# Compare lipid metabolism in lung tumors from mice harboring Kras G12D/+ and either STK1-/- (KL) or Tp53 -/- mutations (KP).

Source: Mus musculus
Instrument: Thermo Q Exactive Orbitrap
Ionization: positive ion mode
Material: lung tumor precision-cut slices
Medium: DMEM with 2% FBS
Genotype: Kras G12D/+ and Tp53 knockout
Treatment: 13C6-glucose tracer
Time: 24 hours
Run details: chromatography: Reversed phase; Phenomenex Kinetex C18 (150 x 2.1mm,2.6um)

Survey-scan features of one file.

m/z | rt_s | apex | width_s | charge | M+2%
620.591 | 679 | 7.9e5 | 10 | - | -
698.542 | 679 | 4.1e6 | 5 | - | -
705.565 | 679 | 3.3e6 | 5 | 1 | 57
929.836 | 679 | 3.2e6 | 55 | 1 | -
844.614 | 679 | 2.0e6 | 4 | 1 | -
1675.100 | 679 | 1.9e6 | 6 | 1 | -
887.005 | 679 | 1.7e6 | 6 | 1 | -
874.664 | 679 | 1.5e6 | 5 | - | -
856.594 | 679 | 1.4e6 | 6 | 1 | -
616.578 | 679 | 9.7e5 | 10 | - | -
766.539 | 680 | 1.9e6 | 15 | - | -
846.594 | 680 | 1.4e6 | 7 | - | -
520.508 | 680 | 1.0e6 | 4 | - | -
858.525 | 680 | 1.0e6 | 10 | - | -
1626.945 | 680 | 8.9e5 | 4 | - | -
761.561 | 680 | 8.9e6 | 5 | - | -
762.564 | 680 | 7.3e6 | 6 | - | -
781.570 | 680 | 2.6e6 | 15 | - | -
1624.078 | 680 | 2.3e6 | 6 | 1 | -
719.533 | 680 | 1.8e6 | 4 | - | -
1600.079 | 680 | 1.6e6 | 7 | - | -
1435.056 | 680 | 1.1e6 | 5 | - | -
1437.063 | 680 | 9.0e5 | 6 | 1 | -
1505.081 | 680 | 8.7e5 | 5 | - | -
763.567 | 681 | 8.6e6 | 5 | 1 | 96
816.574 | 681 | 6.1e6 | 5 | 1 | -
819.584 | 681 | 3.7e6 | 5 | 1 | 21
822.595 | 681 | 3.4e6 | 4 | 1 | -
914.584 | 681 | 2.9e6 | 5 | - | -
802.557 | 681 | 2.4e6 | 6 | 1 | -
795.584 | 681 | 2.1e6 | 7 | 1 | 38
1026.693 | 681 | 2.0e6 | 5 | 1 | -
916.589 | 681 | 1.9e6 | 5 | 1 | -
655.558 | 681 | 1.7e6 | 6 | - | -
1648.079 | 681 | 1.4e6 | 8 | - | -
813.976 | 681 | 1.4e6 | 5 | 2 | -
944.632 | 681 | 1.1e6 | 6 | - | -
860.806 | 681 | 9.9e5 | 19 | - | -
1602.087 | 681 | 8.6e5 | 7 | - | -
1587.083 | 681 | 8.6e5 | 5 | 1 | -
1704.119 | 681 | 8.1e5 | 5 | - | -
716.522 | 681 | 8.4e6 | 6 | 1 | -
775.548 | 681 | 7.6e6 | 8 | - | -
767.581 | 681 | 6.7e6 | 5 | 1 | 52
798.594 | 681 | 6.6e6 | 8 | 1 | 19
799.547 | 681 | 3.7e6 | 5 | 1 | -
662.511 | 681 | 2.8e6 | 6 | 1 | -
1466.089 | 681 | 1.9e6 | 5 | - | -
1484.068 | 681 | 1.3e6 | 5 | 1 | -
736.491 | 681 | 1.1e6 | 6 | 1 | -
778.557 | 681 | 1.1e6 | 3 | 1 | -
1511.096 | 681 | 9.0e5 | 4 | - | -
930.606 | 682 | 6.6e6 | 5 | - | -
656.560 | 682 | 4.1e6 | 6 | 1 | 30
933.616 | 682 | 2.9e6 | 5 | 1 | 30
913.580 | 682 | 5.0e6 | 6 | - | -
796.548 | 682 | 3.2e6 | 5 | 1 | -
782.571 | 682 | 2.1e6 | 6 | - | -
1487.079 | 682 | 1.9e6 | 5 | 1 | -
1601.082 | 682 | 1.7e6 | 6 | - | -
771.594 | 682 | 1.1e6 | 7 | - | -
859.530 | 682 | 7.7e5 | 11 | - | -
753.574 | 683 | 7.6e6 | 5 | - | -
1463.079 | 683 | 5.5e6 | 6 | 1 | 45
813.573 | 683 | 4.6e6 | 3 | 1 | 18
772.547 | 683 | 1.2e6 | 5 | - | -
667.537 | 683 | 9.6e5 | 4 | - | -
549.487 | 683 | 8.1e5 | 8 | - | -
1460.068 | 683 | 6.4e6 | 6 | 1 | 38
664.528 | 683 | 5.6e6 | 5 | 1 | -
752.519 | 683 | 4.7e6 | 8 | 1 | -
654.555 | 683 | 4.2e6 | 6 | - | -
712.491 | 683 | 4.1e6 | 5 | 1 | -
834.525 | 683 | 2.8e6 | 9 | 1 | -
1467.092 | 683 | 1.8e6 | 5 | 1 | 60
841.809 | 683 | 1.7e6 | 10 | - | -
843.815 | 683 | 1.2e6 | 16 | - | -
724.528 | 683 | 7.8e5 | 12 | - | -
691.501 | 684 | 3.0e6 | 5 | 1 | -
736.584 | 684 | 1.2e6 | 4 | - | -
970.718 | 684 | 8.9e5 | 13 | - | -
1281.840 | 684 | 8.8e5 | 7 | - | -
824.581 | 684 | 8.8e5 | 13 | 1 | -
826.592 | 684 | 8.1e5 | 9 | - | -
688.491 | 684 | 8.5e6 | 7 | 1 | 11
715.575 | 684 | 7.4e6 | 6 | 1 | -
591.534 | 684 | 4.2e6 | 6 | 1 | -
920.631 | 684 | 3.3e6 | 5 | 1 | -
594.544 | 684 | 2.1e6 | 6 | 1 | -
715.501 | 684 | 2.1e6 | 5 | 1 | -
861.764 | 684 | 1.0e6 | 23 | - | -
845.822 | 684 | 9.5e5 | 20 | - | -
932.864 | 684 | 8.3e5 | 3 | - | -
826.758 | 685 | 4.8e6 | 17 | - | -
827.762 | 685 | 4.5e6 | 16 | 1 | -
924.802 | 685 | 3.1e6 | 30 | - | -
839.801 | 685 | 1.6e6 | 15 | 1 | -
935.825 | 685 | 1.0e6 | 6 | - | -
923.638 | 685 | 9.4e5 | 6 | - | -
513.201 | 685 | 8.4e5 | 11 | - | -
666.534 | 685 | 8.3e5 | 5 | - | -
835.788 | 685 | 4.1e6 | 16 | 1 | 56
785.605 | 685 | 3.3e6 | 4 | 1 | -
784.584 | 685 | 3.3e6 | 4 | 1 | 21
821.612 | 685 | 1.1e6 | 4 | - | -
1535.090 | 685 | 1.0e6 | 7 | - | -
531.462 | 685 | 9.0e5 | 70 | - | -
908.641 | 685 | 7.8e5 | 5 | - | -
831.775 | 686 | 6.0e6 | 15 | 1 | 91
534.488 | 686 | 2.0e6 | 4 | 1 | -
578.512 | 686 | 1.0e6 | 13 | - | -
823.989 | 686 | 8.8e5 | 4 | - | -
829.768 | 687 | 5.2e6 | 16 | 1 | -
909.616 | 687 | 4.2e6 | 5 | - | -
892.590 | 687 | 4.1e6 | 5 | - | -
911.623 | 687 | 1.3e6 | 5 | - | -
564.429 | 687 | 1.5e6 | 4 | - | -
907.637 | 687 | 1.3e6 | 4 | - | -
838.798 | 687 | 1.2e6 | 17 | - | -
738.543 | 687 | 1.2e6 | 5 | - | -
934.822 | 687 | 1.2e6 | 8 | - | -
818.587 | 687 | 1.1e6 | 10 | - | -
516.426 | 687 | 9.9e5 | 4 | - | -
842.812 | 687 | 9.5e5 | 8 | - | -
850.559 | 687 | 8.9e5 | 15 | - | -
823.619 | 687 | 8.5e5 | 5 | - | -
946.785 | 687 | 8.1e5 | 13 | - | -
822.617 | 687 | 7.8e5 | 4 | - | -
762.506 | 688 | 6.9e6 | 5 | 1 | -
746.533 | 688 | 4.8e6 | 7 | 1 | -
646.581 | 688 | 2.7e6 | 4 | 1 | -
691.574 | 688 | 2.4e6 | 4 | 1 | -
742.537 | 688 | 2.3e6 | 16 | 1 | -
1255.788 | 688 | 2.1e6 | 4 | 1 | -
894.599 | 688 | 1.7e6 | 5 | 1 | -
540.498 | 688 | 1.0e6 | 6 | - | -
1534.085 | 688 | 9.6e5 | 6 | - | -
844.818 | 688 | 8.9e5 | 13 | - | -
669.517 | 688 | 8.2e5 | 5 | - | -
835.621 | 688 | 1.6e6 | 4 | - | -
769.597 | 688 | 9.6e5 | 3 | - | -
776.542 | 689 | 6.2e6 | 7 | 1 | -
765.516 | 689 | 3.1e6 | 5 | 1 | 24
841.568 | 689 | 1.8e6 | 7 | 1 | -
1510.084 | 689 | 1.4e6 | 5 | 1 | -
771.602 | 689 | 1.2e6 | 2 | 1 | -
779.589 | 689 | 1.1e6 | 8 | - | -
617.550 | 689 | 1.0e6 | 7 | 1 | -
878.569 | 689 | 6.7e6 | 4 | 1 | 19
579.534 | 689 | 2.5e6 | 9 | 1 | -
914.642 | 689 | 2.0e6 | 4 | 1 | -
1477.093 | 689 | 2.0e6 | 3 | 1 | 66
1563.110 | 689 | 2.0e6 | 4 | 1 | -
881.577 | 689 | 1.7e6 | 5 | 1 | -
1474.083 | 689 | 1.7e6 | 3 | - | -
897.584 | 689 | 1.6e6 | 4 | 1 | -
637.555 | 689 | 1.6e6 | 4 | 1 | -
1560.100 | 689 | 1.5e6 | 7 | 1 | -
802.535 | 689 | 1.2e6 | 4 | - | -
918.605 | 689 | 1.2e6 | 4 | - | -
1498.082 | 689 | 9.7e5 | 4 | 1 | -
1476.089 | 689 | 8.5e5 | 3 | - | -
1539.109 | 690 | 4.3e6 | 5 | 1 | -
1512.096 | 690 | 2.7e6 | 3 | 1 | -
1542.119 | 690 | 2.7e6 | 4 | - | -
688.528 | 690 | 2.7e6 | 13 | - | -
1519.124 | 690 | 2.3e6 | 4 | 1 | -
1538.103 | 690 | 1.9e6 | 4 | - | -
641.550 | 690 | 1.8e6 | 5 | 1 | -
826.558 | 690 | 1.5e6 | 7 | - | -
639.507 | 690 | 1.5e6 | 5 | 1 | -
1507.121 | 690 | 1.5e6 | 5 | 1 | -
748.548 | 690 | 1.3e6 | 9 | - | -
770.601 | 690 | 1.1e6 | 3 | - | -
1566.119 | 690 | 1.0e6 | 10 | 1 | -
1510.132 | 690 | 9.9e5 | 5 | - | -
1544.126 | 690 | 9.8e5 | 3 | - | -
1502.099 | 690 | 8.7e5 | 3 | - | -
729.574 | 690 | 8.4e5 | 5 | - | -
1433.105 | 690 | 5.8e6 | 4 | 1 | 51
741.515 | 690 | 3.7e6 | 12 | 1 | -
636.496 | 690 | 3.4e6 | 4 | 1 | -
681.523 | 690 | 2.8e6 | 5 | 1 | 18
613.555 | 690 | 2.2e6 | 6 | 1 | -
729.659 | 690 | 1.2e6 | 5 | - | -
864.639 | 690 | 1.2e6 | 5 | - | -
1581.136 | 690 | 8.8e5 | 3 | 1 | -
723.049 | 691 | 1.2e6 | 3 | - | -
1486.130 | 691 | 8.3e6 | 5 | 1 | 24
1414.168 | 691 | 2.2e6 | 4 | 1 | 97
1442.078 | 691 | 2.0e6 | 5 | - | -
1514.147 | 691 | 1.4e6 | 4 | - | -
716.511 | 691 | 1.4e6 | 5 | - | -
641.513 | 691 | 1.1e6 | 4 | - | -
1444.084 | 691 | 9.1e5 | 4 | - | -
1592.139 | 691 | 8.3e5 | 4 | 1 | -
873.584 | 692 | 2.4e6 | 5 | 1 | -
723.640 | 692 | 2.4e6 | 5 | 1 | 74
721.632 | 692 | 1.8e6 | 5 | 1 | -
870.598 | 692 | 1.2e6 | 5 | - | -
1557.135 | 692 | 2.8e6 | 3 | 1 | 59
1511.136 | 692 | 2.4e6 | 5 | 1 | 72
712.526 | 692 | 1.6e6 | 3 | - | -
727.653 | 692 | 1.5e6 | 5 | - | -
733.586 | 692 | 8.3e5 | 3 | - | -
582.544 | 693 | 4.7e6 | 4 | 1 | -
792.553 | 693 | 4.2e6 | 4 | 1 | -
717.514 | 693 | 3.0e6 | 6 | - | -
1534.139 | 693 | 1.7e6 | 5 | 1 | 72
741.530 | 693 | 1.2e6 | 4 | - | -
836.521 | 693 | 1.1e6 | 2 | - | -
726.650 | 693 | 9.6e5 | 6 | - | -
774.595 | 693 | 9.4e5 | 4 | - | -
1590.127 | 693 | 8.2e5 | 5 | - | -
682.561 | 693 | 2.6e6 | 6 | 1 | -
868.590 | 693 | 1.9e6 | 6 | 1 | -
885.616 | 693 | 1.3e6 | 7 | - | -
810.600 | 693 | 1.3e6 | 3 | - | -
1438.203 | 693 | 1.3e6 | 3 | 1 | -
776.580 | 693 | 1.1e6 | 9 | - | -
538.519 | 693 | 9.2e5 | 5 | - | -
1462.084 | 694 | 5.0e6 | 7 | 1 | -
865.579 | 694 | 4.2e6 | 6 | 1 | -
882.606 | 694 | 3.7e6 | 5 | 1 | -
1434.189 | 694 | 2.7e6 | 4 | 1 | 72
1497.123 | 694 | 1.1e6 | 3 | 1 | -
765.584 | 694 | 9.1e5 | 4 | - | -
797.610 | 694 | 9.0e5 | 4 | - | -
1466.097 | 694 | 5.8e6 | 5 | 1 | 54
700.573 | 694 | 5.7e6 | 5 | 1 | 19
688.581 | 694 | 5.6e6 | 5 | 1 | 10
1472.117 | 694 | 1.7e6 | 3 | - | -
1533.135 | 694 | 1.6e6 | 5 | - | -
795.562 | 694 | 1.5e6 | 5 | 1 | -
689.531 | 694 | 1.5e6 | 5 | - | -
791.590 | 694 | 1.5e6 | 4 | - | -
1474.125 | 694 | 1.4e6 | 5 | - | -
762.542 | 694 | 1.3e6 | 5 | - | -
670.480 | 694 | 9.5e5 | 6 | - | -
766.586 | 694 | 7.7e5 | 7 | - | -
1489.099 | 695 | 5.0e6 | 10 | - | -
1486.084 | 695 | 4.5e6 | 5 | 1 | -
520.508 | 695 | 3.0e6 | 11 | 1 | -
793.596 | 695 | 1.6e6 | 4 | 1 | 106
663.533 | 695 | 1.3e6 | 3 | - | -
1476.132 | 695 | 1.2e6 | 6 | 1 | 101
1455.212 | 695 | 1.1e6 | 3 | - | -
728.519 | 695 | 7.3e6 | 7 | 1 | -
1436.070 | 695 | 2.4e6 | 6 | 1 | -
1453.206 | 695 | 1.7e6 | 3 | - | -
792.594 | 695 | 1.3e6 | 5 | - | -
789.585 | 695 | 1.2e6 | 9 | - | -
1547.139 | 695 | 9.2e5 | 4 | - | -
1445.041 | 695 | 8.0e5 | 4 | - | -
737.641 | 696 | 6.9e6 | 6 | - | -
812.522 | 696 | 3.6e6 | 5 | 1 | -
1536.099 | 696 | 3.3e6 | 5 | 1 | -
875.506 | 696 | 9.3e5 | 4 | - | -
1551.153 | 696 | 8.0e5 | 4 | - | -
655.565 | 696 | 8.3e6 | 6 | - | -
815.531 | 696 | 1.8e6 | 4 | 1 | -
659.579 | 696 | 1.4e6 | 7 | - | -
1522.138 | 696 | 1.3e6 | 8 | 1 | -
864.573 | 696 | 1.1e6 | 10 | - | -
764.542 | 696 | 1.1e6 | 6 | - | -
1521.087 | 696 | 7.8e5 | 3 | - | -
1516.116 | 697 | 5.9e6 | 8 | - | -
1443.172 | 697 | 4.9e6 | 5 | 1 | 74
932.622 | 697 | 4.2e6 | 7 | 1 | 37
1496.087 | 697 | 3.4e6 | 4 | 1 | -
888.013 | 697 | 3.2e6 | 6 | 1 | -
1453.093 | 697 | 2.5e6 | 4 | 1 | -
1499.097 | 697 | 2.2e6 | 3 | 1 | 55
918.605 | 697 | 1.8e6 | 5 | 1 | -
935.631 | 697 | 1.7e6 | 6 | 1 | -
1776.023 | 697 | 1.4e6 | 7 | - | -
660.582 | 697 | 1.2e6 | 6 | - | -
1474.082 | 697 | 9.3e5 | 4 | 1 | -
1527.152 | 697 | 9.2e5 | 3 | - | -
915.595 | 698 | 3.8e6 | 6 | 1 | 36
1263.830 | 698 | 2.2e6 | 6 | - | -
771.563 | 698 | 6.5e6 | 5 | 1 | -
720.495 | 698 | 5.1e6 | 5 | 1 | -
658.575 | 698 | 4.3e6 | 6 | - | -
1512.100 | 698 | 3.3e6 | 5 | 1 | -
1450.084 | 698 | 1.9e6 | 5 | 1 | -
1505.156 | 698 | 1.1e6 | 5 | - | -
608.560 | 699 | 8.2e6 | 9 | 1 | 22
738.541 | 699 | 4.6e6 | 5 | 1 | -
664.491 | 699 | 4.2e6 | 5 | 1 | -
794.590 | 699 | 4.0e6 | 6 | - | -
512.197 | 699 | 4.0e6 | 8 | 1 | -
656.569 | 699 | 3.6e6 | 6 | 1 | -
888.515 | 699 | 2.5e6 | 6 | 1 | -
777.564 | 699 | 2.3e6 | 4 | 1 | -
814.983 | 699 | 2.2e6 | 6 | 2 | -
800.610 | 699 | 2.1e6 | 5 | 1 | 33
667.501 | 699 | 1.5e6 | 4 | - | -
1604.108 | 699 | 1.1e6 | 5 | 1 | -
765.584 | 699 | 1.1e6 | 4 | - | -
1589.130 | 699 | 8.4e5 | 8 | 1 | -
791.532 | 699 | 5.2e6 | 4 | 1 | 18
690.543 | 699 | 4.5e6 | 5 | 1 | -
827.762 | 699 | 2.3e6 | 5 | - | -
1264.833 | 699 | 1.4e6 | 7 | 1 | -
857.637 | 699 | 1.2e6 | 6 | - | -
836.791 | 699 | 1.1e6 | 8 | - | -
860.313 | 699 | 1.1e6 | 4 | - | -
1500.142 | 699 | 1.1e6 | 3 | 1 | -
778.536 | 699 | 8.8e5 | 5 | - | -
802.558 | 699 | 7.8e5 | 6 | - | -
1491.109 | 700 | 7.3e6 | 5 | 1 | 54
1580.110 | 700 | 7.1e6 | 4 | 1 | 51
736.584 | 700 | 6.3e6 | 3 | - | -
1488.098 | 700 | 4.9e6 | 8 | - | -
657.235 | 700 | 3.3e6 | 6 | 1 | -
641.302 | 700 | 2.3e6 | 4 | - | -
972.734 | 700 | 1.9e6 | 6 | - | -
1628.960 | 700 | 1.5e6 | 6 | 1 | -
1775.019 | 700 | 1.5e6 | 7 | - | -
880.586 | 700 | 1.5e6 | 5 | 1 | -
1594.154 | 700 | 1.4e6 | 3 | 1 | -
769.597 | 700 | 1.4e6 | 4 | 1 | 86
702.506 | 700 | 1.4e6 | 5 | - | -
903.810 | 700 | 1.3e6 | 7 | - | -
678.543 | 700 | 1.3e6 | 4 | - | -
767.589 | 700 | 1.1e6 | 3 | - | -
630.543 | 700 | 1.0e6 | 12 | - | -
925.804 | 700 | 9.3e5 | 8 | - | -
901.804 | 700 | 8.8e5 | 5 | - | -
1488.146 | 700 | 8.8e5 | 4 | - | -
1528.156 | 700 | 8.3e5 | 6 | - | -
837.595 | 700 | 2.9e6 | 5 | 1 | -
802.598 | 700 | 1.8e6 | 6 | 1 | 98
788.559 | 700 | 1.7e6 | 3 | - | -
1554.074 | 700 | 1.2e6 | 4 | 1 | -
1565.126 | 700 | 1.2e6 | 9 | - | -
1568.139 | 700 | 9.9e5 | 6 | 1 | -
973.795 | 700 | 9.8e5 | 4 | - | -
1471.055 | 700 | 7.6e5 | 5 | - | -
767.531 | 701 | 8.3e6 | 5 | 1 | 14
740.558 | 701 | 8.2e6 | 4 | 1 | -
543.547 | 701 | 8.1e6 | 4 | 1 | -
818.569 | 701 | 2.0e6 | 4 | - | -
795.593 | 701 | 1.9e6 | 6 | - | -
726.507 | 701 | 1.8e6 | 4 | 1 | -
800.592 | 701 | 1.3e6 | 7 | - | -
1477.097 | 701 | 9.3e5 | 10 | - | -
971.788 | 701 | 8.1e5 | 7 | - | -
743.531 | 701 | 6.6e6 | 5 | 1 | -
714.542 | 701 | 3.8e6 | 7 | 1 | -
631.566 | 701 | 3.6e6 | 5 | 1 | 25
1447.115 | 701 | 2.6e6 | 6 | 1 | 102
672.495 | 701 | 2.1e6 | 6 | 1 | -
908.621 | 701 | 1.8e6 | 5 | 1 | -
891.594 | 701 | 1.4e6 | 5 | 1 | -
1544.134 | 701 | 1.3e6 | 5 | - | -
805.608 | 701 | 1.1e6 | 6 | - | -
524.530 | 701 | 9.7e5 | 3 | - | -
798.600 | 701 | 9.6e5 | 6 | - | -
1435.120 | 702 | 3.6e6 | 7 | 1 | -
716.558 | 702 | 3.4e6 | 8 | - | -
796.579 | 702 | 1.6e6 | 6 | - | -
634.575 | 702 | 1.5e6 | 5 | - | -
754.626 | 702 | 6.6e6 | 6 | - | -
794.570 | 702 | 5.3e6 | 12 | - | -
742.527 | 702 | 2.4e6 | 3 | - | -
1521.138 | 702 | 2.0e6 | 5 | - | -
765.664 | 702 | 1.8e6 | 6 | - | -
819.572 | 702 | 1.3e6 | 6 | - | -
1463.171 | 702 | 1.3e6 | 3 | - | -
1428.042 | 702 | 1.2e6 | 5 | 1 | 86
844.587 | 702 | 1.0e6 | 4 | - | -
1545.090 | 702 | 8.5e5 | 6 | - | -
821.578 | 702 | 8.3e5 | 4 | - | -
1498.214 | 702 | 8.3e5 | 2 | - | -
761.650 | 703 | 8.3e6 | 6 | 1 | 62
756.633 | 703 | 7.7e6 | 6 | - | -
753.623 | 703 | 7.2e6 | 7 | - | -
1472.068 | 703 | 2.1e6 | 4 | - | -
795.573 | 704 | 3.3e6 | 7 | - | -
698.513 | 704 | 2.9e6 | 9 | - | -
1446.113 | 704 | 2.5e6 | 6 | - | -
1476.093 | 704 | 1.3e6 | 5 | - | -
1475.080 | 704 | 8.5e5 | 5 | - | -
856.583 | 704 | 3.2e6 | 9 | - | -
1573.123 | 704 | 1.3e6 | 9 | - | -
1486.080 | 704 | 9.4e5 | 6 | - | -
797.579 | 705 | 2.6e6 | 7 | - | -
717.630 | 705 | 2.5e6 | 4 | 1 | -
713.618 | 705 | 2.4e6 | 6 | - | -
770.510 | 705 | 1.6e6 | 8 | - | -
1424.059 | 705 | 2.7e6 | 6 | - | -
699.514 | 705 | 1.3e6 | 8 | - | -
773.579 | 706 | 5.0e6 | 7 | 1 | -
702.545 | 706 | 2.1e6 | 7 | - | -
707.563 | 706 | 1.1e6 | 2 | - | -
715.623 | 706 | 2.7e6 | 6 | 1 | -
711.610 | 706 | 1.9e6 | 6 | - | -
702.585 | 706 | 1.5e6 | 12 | - | -
